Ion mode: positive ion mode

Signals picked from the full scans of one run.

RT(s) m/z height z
113 538.132 4.9e1 -
113 119.048 4.0e1 -
113 242.557 1.1e1 -
113 130.049 7.0e1 1
113 615.167 6.4e1 -
113 298.565 4.3e1 -
114 219.135 4.5e1 -
114 269.158 4.1e1 -
114 189.953 3.2e1 -
114 361.000 1.9e1 -
114 346.053 4.8e1 -
114 213.983 2.4e1 -
115 241.153 5.8e1 -
116 142.048 2.9e1 -
117 205.038 3.3e1 -
118 133.106 5.0e1 -
118 260.161 3.3e1 -
119 270.106 3.8e1 -
119 114.970 1.3e1 -
119 113.967 3.2e1 -
122 258.145 1.8e1 -
122 130.968 3.9e1 -
123 193.127 2.2e1 -
125 136.068 1.1e1 -
126 141.963 4.4e1 -
126 171.114 1.6e1 -
128 334.156 5.4e1 -
129 130.965 3.8e1 -
129 145.931 1.2e1 -
130 158.006 1.5e1 -
131 114.070 1.3e1 -
132 261.142 4.4e1 -
133 112.955 1.5e1 -
133 189.116 1.1e1 -
135 128.951 4.2e1 -
135 132.105 1.1e1 -
136 335.150 1.9e1 -
136 203.135 6.6e1 -
137 186.956 3.0e1 -
137 145.930 1.3e1 -
138 130.967 4.4e1 -
139 158.002 1.1e1 -
143 215.134 1.8e1 -
143 111.020 1.9e1 -
145 128.950 4.3e1 -
145 114.967 1.6e1 -
146 179.059 1.0e1 -
148 169.046 3.7e1 -
150 130.964 5.1e1 -
152 141.957 3.3e1 -
153 131.048 6.5e1 -
153 149.059 4.7e1 -
154 115.962 1.1e1 -
155 145.930 2.0e1 -
155 111.023 1.5e1 -
155 137.060 4.7e1 -
156 179.070 2.9e1 -
156 348.180 1.1e1 -
157 111.023 1.5e1 -
157 206.040 1.2e1 -
157 114.073 1.1e1 -
158 384.017 2.1e1 -
158 156.976 1.2e1 -
160 111.018 2.0e1 -
160 114.973 1.6e1 -
160 483.185 1.1e1 -
161 141.959 4.5e1 -
161 355.086 1.2e1 -
161 281.155 5.6e1 -
162 100.507 1.1e1 -
163 202.108 2.0e1 -
163 233.148 1.3e1 -
163 308.094 2.8e1 -
164 130.966 5.4e1 -
166 158.077 1.4e1 -
166 143.964 1.1e1 -
167 260.163 2.6e1 -
167 159.029 2.3e1 -
169 112.958 1.2e1 -
170 113.965 5.4e1 -
171 159.023 2.0e1 -
171 233.148 5.7e1 -
171 259.043 5.3e1 -
171 132.101 1.1e1 -
172 189.114 1.2e1 -
174 128.948 4.1e1 -
174 186.958 3.3e1 -
174 141.963 3.7e1 -
174 145.931 1.7e1 -
175 231.170 2.0e1 -
175 363.154 2.3e1 -
176 186.954 3.5e1 -
177 319.138 6.2e1 -
177 135.100 2.6e1 -
177 168.065 1.7e1 -
177 328.194 1.9e1 -
179 111.982 1.5e1 -
180 229.151 1.3e1 -
182 186.959 3.1e1 -
182 239.152 1.0e1 -
183 298.099 5.2e1 -
183 112.014 1.3e1 -
184 141.961 4.3e1 -
184 112.955 1.4e1 -
184 110.017 1.1e1 -
185 231.174 5.1e1 -
186 235.144 7.0e1 -
186 229.157 3.8e1 -
187 130.966 5.5e1 -
188 229.152 5.3e1 -
188 186.954 2.9e1 -
188 757.189 1.1e1 -
189 156.969 1.1e1 -
190 158.002 1.4e1 -
191 159.961 1.3e1 -
192 261.147 1.2e1 -
192 237.087 1.9e1 -
192 115.966 1.3e1 -
193 307.172 6.5e1 -
194 406.137 4.5e1 -
194 353.085 3.5e1 -
194 483.045 3.4e1 -
194 308.164 2.0e1 -
194 207.069 1.5e1 -
194 117.934 1.1e1 -
197 114.976 1.1e1 -
199 112.956 1.7e1 -
199 419.122 1.6e1 -
199 111.982 1.1e1 -
200 383.087 1.9e1 -
200 513.056 1.3e1 -
200 186.958 2.7e1 -
200 158.007 1.3e1 -
201 757.218 2.7e1 -
203 599.162 3.1e1 -
203 100.509 1.2e1 -
205 131.962 1.0e1 -
206 186.956 3.1e1 -
208 130.967 5.7e1 -
208 147.043 1.1e1 -
209 787.231 4.3e1 -
210 115.964 1.4e1 -
211 611.158 6.0e1 -
212 128.952 5.3e1 -
213 594.795 1.4e1 -
214 334.035 4.5e1 -
214 111.985 1.7e1 -
214 145.934 1.5e1 -
215 144.078 1.7e1 -
216 619.089 1.1e1 -
216 1161.298 5.8e1 -
217 158.000 1.3e1 -
217 612.120 2.1e1 -
217 112.016 1.5e1 -
217 627.108 1.4e1 -
218 611.105 2.9e1 -
218 436.169 2.6e1 -
218 186.954 2.5e1 -
218 130.155 1.4e1 -
219 438.191 3.7e1 -
219 141.957 3.8e1 -
219 111.019 3.2e1 -
219 115.964 1.2e1 -
219 110.022 1.2e1 -
220 177.051 6.5e1 -
221 128.951 4.7e1 -
221 468.109 2.3e1 -
222 141.959 4.5e1 -
222 436.165 1.3e1 -
223 147.040 1.6e1 -
223 744.194 1.6e1 -
224 401.154 3.8e1 -
224 111.016 2.7e1 -
225 111.984 1.2e1 -
225 668.344 2.2e1 -
225 145.932 1.5e1 -
226 110.019 1.5e1 -
226 115.965 1.1e1 -
226 408.180 5.9e1 -
227 265.149 5.4e1 -
227 596.166 4.4e1 -
227 636.063 2.0e1 -
227 452.163 1.9e1 -
227 637.076 1.6e1 -
228 681.073 6.0e1 -
228 675.084 2.7e1 -
228 924.616 2.2e1 2
228 607.097 1.8e1 -
228 634.060 7.1e1 -
228 680.060 6.0e1 -
228 1794.352 2.9e1 -
228 1184.278 2.8e1 -
228 318.034 2.1e1 -
228 1213.209 1.3e1 -
228 679.055 1.0e1 -
229 1742.456 5.2e1 -
229 682.058 1.7e1 -
229 561.120 1.2e1 -
229 339.047 1.3e1 -
230 186.957 2.7e1 -
